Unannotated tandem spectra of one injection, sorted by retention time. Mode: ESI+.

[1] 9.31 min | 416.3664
{"peaks": [[119.086,3],[123.080,7],[135.077,4],[137.059,3],[150.070,11],[151.076,87],[152.080,11],[165.090,4],[173.094,3],[177.093,5],[191.108,19],[416.367,100]]}

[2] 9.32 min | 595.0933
{"peaks": [[81.031,47],[87.043,35],[99.081,41],[108.086,88],[115.076,40],[117.091,100],[137.107,52],[157.103,18],[157.123,25],[166.129,25],[175.134,55],[177.122,13],[186.124,8],[195.151,15],[206.139,13],[215.146,13],[233.178,20],[251.190,9],[255.162,11],[309.330,16],[310.311,21],[327.338,9],[389.256,11],[429.283,9],[447.290,26],[505.340,23],[563.372,16],[593.589,9]]}

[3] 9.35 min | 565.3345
{"peaks": [[81.068,5],[82.062,7],[115.080,8],[135.081,8],[141.071,5],[178.171,4],[180.877,5],[207.009,5],[207.058,5],[212.027,5],[214.079,9],[244.107,5],[263.260,5],[264.171,5],[264.270,10],[265.275,15],[281.297,5],[282.283,39],[298.123,5],[299.305,9],[310.298,9],[310.319,9],[337.109,6],[395.365,5],[463.152,4],[544.499,9],[563.378,5],[565.336,100]]}

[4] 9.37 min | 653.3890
{"peaks": [[83.928,3],[95.091,3],[106.055,2],[119.086,3],[132.101,3],[149.965,3],[150.150,3],[187.072,3],[193.772,3],[235.181,3],[244.022,3],[252.273,2],[262.113,3],[264.268,3],[265.258,2],[266.279,3],[285.098,3],[310.140,2],[337.107,46],[338.110,18],[339.116,4],[358.239,3],[543.935,3],[583.389,3],[632.638,5],[634.640,2],[651.664,3],[653.387,100]]}

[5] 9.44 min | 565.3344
{"peaks": [[81.070,5],[82.074,6],[131.073,3],[139.035,4],[139.065,4],[177.090,4],[182.029,4],[185.086,4],[192.184,4],[195.106,4],[211.099,7],[214.126,4],[233.042,5],[234.064,4],[264.262,4],[281.262,5],[282.281,10],[283.288,5],[293.012,4],[310.297,3],[311.317,6],[326.302,4],[327.340,4],[331.147,4],[390.091,4],[507.283,5],[524.250,4],[565.336,100]]}

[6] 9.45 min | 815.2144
{"peaks": [[117.092,12],[147.065,10],[149.046,23],[167.055,18],[221.086,14],[225.046,35],[239.098,68],[266.999,25],[281.051,22],[283.040,12],[285.013,23],[286.015,12],[299.064,75],[300.064,17],[301.062,10],[313.112,9],[324.988,9],[326.967,11],[341.024,7],[355.073,100],[356.073,61],[357.068,25],[359.032,25],[415.036,32],[417.035,8],[420.987,7],[429.089,17],[503.110,11]]}

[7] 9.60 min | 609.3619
{"peaks": [[79.055,3],[79.064,4],[81.031,6],[81.068,4],[87.044,41],[97.064,4],[99.081,31],[101.096,16],[108.086,71],[115.076,36],[117.091,100],[118.096,6],[133.088,3],[137.107,27],[157.121,14],[166.128,7],[175.133,36],[186.123,3],[195.149,7],[233.175,16],[291.225,5],[309.231,7],[367.262,4],[447.296,4],[505.329,4],[563.379,4],[609.363,54]]}

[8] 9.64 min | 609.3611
{"peaks": [[79.065,15],[87.045,59],[88.047,10],[97.064,7],[99.081,41],[101.100,6],[108.086,82],[109.100,5],[115.076,44],[116.081,9],[117.092,75],[118.095,9],[137.106,24],[157.124,20],[166.128,15],[170.095,5],[173.120,15],[175.133,48],[177.141,5],[195.150,13],[215.162,5],[233.180,17],[234.180,9],[262.195,4],[309.234,5],[367.261,6],[447.295,5],[609.362,100]]}

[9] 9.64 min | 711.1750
{"peaks": [[81.030,31],[81.072,8],[87.044,30],[99.081,20],[108.085,43],[115.076,20],[117.091,100],[137.105,20],[157.122,11],[166.129,27],[175.134,48],[186.126,39],[195.150,22],[206.140,15],[215.151,9],[233.177,19],[234.177,10],[244.166,11],[291.220,8],[331.213,8],[365.140,8],[366.133,8],[389.248,11],[429.290,18],[505.345,16],[563.376,10],[621.418,8],[679.457,19]]}

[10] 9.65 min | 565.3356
{"peaks": [[85.063,4],[87.042,3],[95.086,2],[99.042,3],[101.044,3],[189.135,3],[192.998,2],[209.098,4],[222.099,3],[242.202,3],[255.045,3],[258.812,2],[276.850,3],[281.314,3],[282.281,12],[285.046,3],[310.312,17],[313.076,2],[327.345,3],[340.151,3],[357.144,3],[363.169,3],[398.234,3],[519.323,3],[541.868,3],[546.510,3],[563.528,3],[565.337,100]]}

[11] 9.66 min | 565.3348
{"peaks": [[83.087,4],[97.100,3],[99.043,3],[107.084,3],[108.087,3],[113.058,3],[118.090,3],[169.085,3],[183.066,3],[185.086,4],[224.165,3],[227.128,3],[235.114,3],[282.280,11],[284.285,3],[287.107,3],[309.255,3],[309.330,5],[310.313,10],[311.320,3],[312.310,3],[326.286,4],[327.346,7],[344.282,5],[453.237,4],[453.283,3],[474.662,3],[565.336,100]]}

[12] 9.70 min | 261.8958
{"peaks": [[113.063,19],[115.967,34],[116.972,39],[134.971,18],[137.074,27],[142.055,23],[173.011,19],[176.000,38],[180.041,19],[192.874,54],[196.014,22],[210.888,28],[212.883,19],[220.119,18],[220.868,39],[228.895,78],[233.897,100],[234.889,19],[238.007,33],[238.882,30],[243.174,23],[243.882,29],[244.889,24],[246.907,30],[251.912,29],[252.919,21],[256.890,31],[260.193,21]]}

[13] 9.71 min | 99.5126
{"peaks": [[79.000,10],[87.003,13],[88.004,100],[89.004,10],[96.007,13],[97.011,70],[98.005,22]]}

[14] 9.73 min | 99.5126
{"peaks": [[78.996,11],[84.945,9],[88.004,8],[89.002,22],[97.009,100],[98.009,43]]}

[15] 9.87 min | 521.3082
{"peaks": [[79.057,4],[82.058,4],[85.103,3],[86.063,5],[109.067,3],[117.965,4],[123.081,5],[133.105,4],[137.078,4],[140.038,5],[147.120,3],[149.038,3],[173.011,3],[212.141,3],[223.061,3],[226.042,8],[252.275,5],[264.269,30],[265.269,5],[267.116,3],[281.061,5],[282.046,3],[299.068,8],[337.108,3],[409.176,3],[463.243,4],[502.515,4],[521.308,100]]}

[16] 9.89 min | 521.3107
{"peaks": [[97.059,3],[157.086,3],[167.059,3],[169.034,3],[178.060,3],[180.978,3],[199.060,4],[203.995,3],[207.036,3],[213.010,3],[221.117,4],[223.068,4],[223.085,3],[225.046,3],[230.888,3],[240.088,3],[260.086,3],[264.275,10],[281.055,7],[299.061,10],[300.072,5],[302.067,4],[344.977,4],[411.047,3],[415.037,5],[475.310,3],[519.288,3],[521.311,100]]}

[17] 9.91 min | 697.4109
{"peaks": [[89.058,4],[121.101,4],[140.034,3],[163.018,5],[165.105,4],[175.148,4],[183.059,4],[195.804,4],[215.090,4],[228.034,6],[244.042,5],[270.853,5],[271.010,4],[271.114,4],[273.129,4],[325.172,4],[337.122,4],[359.172,5],[387.215,6],[429.201,4],[648.121,4],[694.546,4],[694.599,4],[694.708,4],[695.222,12],[695.269,4],[695.540,5],[697.416,100]]}

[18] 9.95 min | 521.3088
{"peaks": [[91.058,4],[149.000,3],[159.006,3],[167.059,5],[170.054,3],[189.013,4],[207.031,8],[209.008,5],[223.066,4],[254.956,3],[268.989,3],[281.298,3],[283.036,4],[295.112,3],[299.061,8],[300.057,5],[310.924,3],[311.102,4],[335.181,4],[353.149,5],[405.257,3],[417.802,3],[441.080,3],[461.339,4],[496.323,4],[518.281,4],[519.289,3],[521.309,100]]}

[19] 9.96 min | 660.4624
{"peaks": [[81.030,62],[99.082,36],[113.060,21],[117.088,83],[157.107,22],[175.134,23],[186.124,34],[197.118,38],[215.178,21],[244.164,27],[273.191,32],[331.223,22],[351.228,30],[371.239,29],[380.248,43],[389.250,51],[390.260,32],[400.768,24],[409.270,100],[438.286,44],[447.291,27],[467.311,33],[467.818,30],[505.327,50],[525.359,38],[525.860,32],[563.380,31],[621.418,32]]}

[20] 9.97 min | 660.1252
{"peaks": [[87.044,45],[117.094,60],[157.104,29],[175.132,27],[186.125,64],[244.165,28],[273.189,38],[302.209,18],[313.201,23],[313.706,20],[322.201,26],[331.210,25],[380.257,26],[380.746,27],[389.253,49],[409.270,100],[438.294,39],[447.293,49],[467.313,34],[487.319,25],[505.346,36],[525.346,31],[526.356,18],[554.383,32],[563.377,21],[583.392,22],[621.423,20],[657.497,20]]}

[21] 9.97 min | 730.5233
{"peaks": [[81.031,12],[99.080,14],[108.088,10],[117.092,100],[133.086,21],[137.107,25],[157.124,42],[175.134,41],[186.125,29],[206.140,18],[215.146,34],[224.170,17],[227.063,14],[234.173,15],[244.176,12],[255.153,19],[273.164,11],[291.219,19],[313.200,14],[313.264,12],[388.221,10],[443.259,12],[447.288,36],[485.852,16],[505.327,18],[563.350,11],[621.427,24],[679.465,16]]}

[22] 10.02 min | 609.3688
{"peaks": [[82.944,4],[108.087,5],[123.042,4],[139.080,5],[140.048,5],[153.060,5],[180.071,5],[190.908,3],[192.114,4],[201.053,4],[227.101,4],[265.263,4],[268.994,3],[269.116,4],[292.220,4],[299.309,5],[309.325,4],[339.949,4],[348.194,4],[359.168,4],[366.142,4],[385.186,3],[387.249,4],[450.882,4],[472.791,4],[563.366,4],[606.598,4],[609.374,100]]}

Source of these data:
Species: Homo sapiens
Acquired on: maXis
Study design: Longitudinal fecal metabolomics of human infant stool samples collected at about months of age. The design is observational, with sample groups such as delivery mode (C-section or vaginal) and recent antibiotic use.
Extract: 90% EtOH
Material: stool
Treatment: antibiotic use within <1 week
Clinical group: born by C-section
Project: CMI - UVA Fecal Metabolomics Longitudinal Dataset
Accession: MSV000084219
